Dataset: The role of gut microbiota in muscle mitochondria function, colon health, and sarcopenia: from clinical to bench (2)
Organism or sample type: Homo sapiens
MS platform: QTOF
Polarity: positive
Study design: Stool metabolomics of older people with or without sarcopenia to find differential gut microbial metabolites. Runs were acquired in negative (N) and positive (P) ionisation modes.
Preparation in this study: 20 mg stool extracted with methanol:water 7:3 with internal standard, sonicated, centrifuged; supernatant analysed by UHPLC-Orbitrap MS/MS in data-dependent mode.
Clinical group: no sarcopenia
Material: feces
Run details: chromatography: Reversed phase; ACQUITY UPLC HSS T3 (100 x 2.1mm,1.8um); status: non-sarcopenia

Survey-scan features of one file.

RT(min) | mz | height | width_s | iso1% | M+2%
10.09 | 337.274 | 5.4e2 | 3 | - | -
10.10 | 359.255 | 3.4e2 | 3 | - | -
10.11 | 590.309 | 1.5e3 | 5 | 43 | -
10.11 | 561.397 | 5.4e2 | 6 | - | -
10.11 | 319.264 | 4.9e2 | 4 | - | -
10.11 | 627.316 | 3.1e2 | 2 | - | -
10.11 | 355.281 | 4.3e2 | 3 | - | -
10.11 | 702.501 | 3.2e2 | 2 | - | -
10.11 | 229.141 | 2.5e2 | 3 | - | -
10.12 | 517.370 | 6.3e2 | 7 | - | -
10.13 | 485.323 | 8.5e2 | 8 | - | -
10.13 | 373.235 | 6.7e2 | 3 | - | -
10.14 | 445.331 | 7.2e2 | 10 | - | -
10.14 | 658.472 | 7.0e2 | 4 | - | -
10.14 | 297.242 | 3.3e2 | 13 | - | -
10.14 | 505.348 | 3.0e2 | 5 | - | -
10.15 | 688.518 | 3.0e2 | 3 | - | -
10.16 | 614.446 | 8.8e2 | 4 | - | -
10.16 | 473.344 | 9.6e2 | 7 | 29 | -
10.16 | 526.430 | 3.3e2 | 27 | - | -
10.16 | 207.159 | 2.8e2 | 3 | - | -
10.17 | 429.319 | 1.6e3 | 7 | - | -
10.17 | 570.420 | 5.5e2 | 4 | - | -
10.17 | 89.060 | 3.3e2 | 8 | - | -
10.18 | 94.041 | 4.1e2 | 8 | - | -
10.18 | 195.122 | 3.3e2 | 7 | - | -
10.18 | 239.148 | 2.9e2 | 3 | - | -
10.19 | 408.376 | 3.9e2 | 2 | - | -
10.19 | 151.096 | 3.4e2 | 4 | - | -
10.20 | 385.292 | 1.0e3 | 6 | - | -
10.20 | 341.266 | 5.4e2 | 5 | - | -
10.20 | 430.322 | 3.4e2 | 4 | - | -
10.20 | 319.224 | 3.3e2 | 9 | - | -
10.21 | 380.337 | 9.1e2 | 7 | - | -
10.21 | 425.215 | 5.1e2 | 3 | - | -
10.21 | 336.312 | 3.9e2 | 5 | - | -
10.21 | 181.123 | 3.8e2 | 10 | - | -
10.21 | 229.141 | 3.1e2 | 2 | - | -
10.22 | 501.355 | 1.2e3 | 5 | 30 | -
10.22 | 107.967 | 6.8e2 | 40 | - | -
10.22 | 617.416 | 5.2e2 | 5 | - | -
10.22 | 443.350 | 4.4e2 | 4 | - | -
10.23 | 461.362 | 3.7e2 | 5 | - | -
10.24 | 563.166 | 7.3e2 | 3 | - | -
10.24 | 153.128 | 5.0e2 | 3 | - | -
10.24 | 355.153 | 4.0e2 | 2 | - | -
10.26 | 574.318 | 8.8e2 | 4 | 35 | -
10.26 | 373.274 | 8.0e2 | 3 | - | -
10.26 | 590.308 | 6.6e2 | 4 | - | -
10.27 | 323.294 | 8.3e2 | 3 | - | -
10.27 | 420.282 | 4.9e2 | 7 | - | -
10.27 | 579.273 | 4.1e2 | 2 | - | -
10.27 | 341.305 | 3.3e2 | 2 | - | -
10.29 | 363.286 | 9.3e2 | 3 | - | -
10.34 | 436.341 | 7.5e2 | 3 | - | -
10.34 | 377.266 | 4.6e2 | 3 | - | -
10.34 | 469.329 | 4.5e2 | 2 | - | -
10.35 | 277.252 | 4.4e2 | 2 | - | -
10.35 | 341.265 | 3.7e2 | 3 | - | -
10.36 | 207.159 | 2.4e2 | 3 | - | -
10.37 | 153.128 | 6.8e2 | 5 | - | -
10.37 | 355.154 | 6.6e2 | 3 | - | -
10.37 | 593.176 | 3.4e2 | 2 | - | -
10.38 | 637.240 | 4.8e2 | 5 | - | -
10.38 | 571.195 | 4.1e2 | 2 | - | -
10.39 | 403.284 | 1.2e3 | 3 | - | -
10.39 | 404.291 | 1.1e3 | 3 | 26 | -
10.40 | 300.290 | 4.1e2 | 2 | - | -
10.41 | 89.060 | 2.9e2 | 4 | - | -
10.41 | 560.367 | 2.7e2 | 4 | - | -
10.44 | 531.365 | 6.4e2 | 7 | - | -
10.45 | 181.123 | 5.4e2 | 13 | - | -
10.45 | 620.434 | 3.8e2 | 2 | - | -
10.46 | 361.271 | 1.0e3 | 4 | - | -
10.46 | 599.408 | 4.6e2 | 21 | - | -
10.46 | 559.395 | 3.7e2 | 3 | - | -
10.46 | 435.288 | 3.1e2 | 4 | - | -
10.47 | 158.964 | 3.4e2 | 3 | - | -
10.48 | 746.560 | 4.7e2 | 9 | - | -
10.48 | 428.300 | 3.3e2 | 2 | - | -
10.51 | 153.128 | 5.3e2 | 5 | - | -
10.51 | 503.384 | 1.3e3 | 3 | 31 | -
10.51 | 525.365 | 9.3e2 | 3 | - | -
10.51 | 207.159 | 3.0e2 | 3 | - | -
10.52 | 615.258 | 1.1e3 | 3 | 38 | -
10.52 | 637.239 | 8.9e2 | 3 | - | -
10.52 | 355.154 | 3.0e2 | 2 | - | -
10.54 | 533.380 | 5.8e2 | 13 | - | -
10.54 | 357.279 | 5.3e2 | 3 | - | -
10.54 | 485.323 | 4.4e2 | 13 | - | -
10.55 | 381.299 | 6.4e2 | 8 | - | -
10.56 | 702.534 | 8.2e2 | 9 | 37 | -
10.56 | 279.232 | 2.9e2 | 5 | - | -
10.56 | 427.304 | 4.3e2 | 2 | - | -
10.56 | 228.129 | 3.8e2 | 5 | - | -
10.56 | 559.395 | 3.4e2 | 4 | - | -
10.60 | 658.509 | 1.6e3 | 9 | 32 | -
10.60 | 418.286 | 8.9e2 | 3 | - | -
10.60 | 275.237 | 4.8e2 | 7 | - | -
10.60 | 419.286 | 4.3e2 | 2 | - | -
10.60 | 663.461 | 4.2e2 | 10 | - | -
10.62 | 352.320 | 3.7e2 | 4 | - | -
10.63 | 228.129 | 3.6e2 | 6 | - | -
10.63 | 181.123 | 3.0e2 | 4 | - | -
10.64 | 617.417 | 8.0e2 | 6 | - | -
10.65 | 527.434 | 1.2e3 | 10 | - | -
10.65 | 607.290 | 3.8e2 | 3 | - | -
10.65 | 615.403 | 3.6e2 | 2 | - | -
10.65 | 532.389 | 3.3e2 | 6 | - | -
10.65 | 326.305 | 3.5e2 | 2 | - | -
10.67 | 597.305 | 4.5e2 | 3 | - | -
10.68 | 575.412 | 8.7e2 | 9 | - | -
10.68 | 375.251 | 7.9e2 | 4 | - | -
10.68 | 393.261 | 5.3e2 | 4 | - | -
10.70 | 531.386 | 1.1e3 | 9 | - | -
10.70 | 602.432 | 4.9e2 | 2 | - | -
10.70 | 327.201 | 3.7e2 | 7 | - | -
10.71 | 239.148 | 5.2e2 | 9 | - | -
10.72 | 660.292 | 4.9e2 | 14 | - | -
10.73 | 424.363 | 4.0e2 | 20 | - | -
10.73 | 283.175 | 3.7e2 | 6 | - | -
10.74 | 560.368 | 9.3e2 | 11 | 32 | -
10.74 | 195.123 | 5.3e2 | 10 | - | -
10.75 | 89.060 | 4.2e2 | 19 | - | -
10.75 | 400.312 | 3.9e2 | 7 | - | -
10.76 | 151.096 | 4.8e2 | 14 | - | -
10.76 | 158.964 | 2.9e2 | 13 | - | -
10.77 | 302.256 | 9.0e2 | 8 | - | -
10.77 | 377.326 | 5.9e2 | 8 | - | -
10.78 | 399.308 | 1.6e3 | 9 | - | -
10.78 | 355.282 | 6.9e2 | 7 | - | -
10.78 | 94.041 | 4.8e2 | 26 | - | -
10.79 | 350.326 | 6.8e2 | 8 | - | -
10.79 | 367.284 | 3.9e2 | 3 | - | -
10.83 | 256.264 | 1.3e3 | 3 | - | -
10.84 | 551.263 | 6.4e2 | 3 | - | -
10.84 | 361.273 | 4.7e2 | 5 | - | -
10.84 | 559.397 | 3.2e2 | 5 | - | -
10.85 | 379.284 | 1.3e3 | 3 | - | -
10.85 | 319.263 | 5.9e2 | 4 | - | -
10.87 | 663.455 | 2.6e2 | 4 | - | -
10.88 | 181.122 | 6.7e2 | 4 | - | -
10.88 | 615.403 | 6.6e2 | 6 | - | -
10.89 | 205.143 | 3.5e2 | 4 | - | -
10.90 | 94.041 | 3.7e2 | 8 | - | -
10.90 | 669.305 | 3.0e2 | 2 | - | -
10.90 | 239.149 | 2.5e2 | 4 | - | -
10.91 | 355.280 | 3.1e2 | 3 | - | -
10.92 | 529.889 | 2.8e2 | 9 | - | -
10.94 | 531.273 | 1.5e3 | 3 | 36 | -
10.94 | 548.299 | 8.5e2 | 2 | - | -
10.96 | 203.033 | 4.6e2 | 7 | - | -
10.97 | 731.281 | 1.5e3 | 3 | 43 | -
10.97 | 709.298 | 1.1e3 | 3 | 44 | -
10.97 | 153.128 | 4.6e2 | 11 | - | -
10.97 | 429.334 | 3.2e2 | 7 | - | -
10.98 | 654.331 | 1.6e3 | 3 | 33 | -
10.98 | 637.304 | 6.7e2 | 2 | - | -
10.98 | 659.286 | 5.6e2 | 2 | - | -
11.02 | 561.411 | 4.4e2 | 9 | - | -
11.03 | 679.416 | 4.2e2 | 3 | - | -
11.04 | 435.289 | 1.0e3 | 3 | - | -
11.05 | 405.296 | 6.4e2 | 4 | - | -
11.05 | 548.241 | 5.2e2 | 2 | - | -
11.05 | 559.396 | 2.8e2 | 9 | - | -
11.05 | 527.347 | 1.3e3 | 3 | 32 | -
11.05 | 616.410 | 7.8e2 | 7 | 52 | -
11.06 | 365.304 | 3.6e2 | 2 | - | -
11.07 | 672.524 | 6.6e2 | 11 | - | -
11.07 | 305.283 | 6.0e2 | 4 | - | -
11.07 | 598.400 | 3.4e2 | 4 | - | -
11.07 | 107.967 | 2.7e2 | 5 | - | -
11.08 | 567.295 | 4.7e2 | 3 | - | -
11.09 | 303.268 | 1.4e3 | 7 | 23 | -
11.10 | 513.320 | 4.0e2 | 2 | - | -
11.10 | 716.550 | 3.4e2 | 8 | - | -
11.10 | 398.326 | 5.2e2 | 8 | - | -
11.10 | 535.302 | 3.6e2 | 2 | - | -
11.11 | 459.346 | 3.0e2 | 4 | - | -
11.12 | 203.034 | 1.6e3 | 3 | - | -
11.12 | 337.143 | 7.3e2 | 3 | - | -
11.13 | 135.117 | 5.6e2 | 2 | - | -
11.13 | 585.475 | 5.4e2 | 10 | - | -
11.13 | 394.295 | 4.9e2 | 3 | - | -
11.13 | 369.297 | 4.5e2 | 3 | - | -
11.13 | 589.429 | 2.9e2 | 9 | - | -
11.15 | 181.123 | 1.1e3 | 4 | - | -
11.15 | 600.466 | 3.0e2 | 7 | - | -
11.16 | 545.401 | 4.5e2 | 11 | - | -
11.16 | 419.293 | 2.7e2 | 2 | - | -
11.16 | 539.390 | 2.4e2 | 2 | - | -
11.18 | 628.498 | 1.0e3 | 11 | 40 | -
11.19 | 563.264 | 3.0e2 | 3 | - | -
11.19 | 195.123 | 4.2e2 | 10 | - | -
11.19 | 89.060 | 2.6e2 | 4 | - | -
11.21 | 584.473 | 1.5e3 | 11 | - | -
11.21 | 205.143 | 2.5e2 | 2 | - | -
11.22 | 408.368 | 1.3e3 | 11 | 27 | -
11.22 | 413.324 | 9.3e2 | 11 | - | -
11.22 | 536.277 | 7.2e2 | 3 | - | -
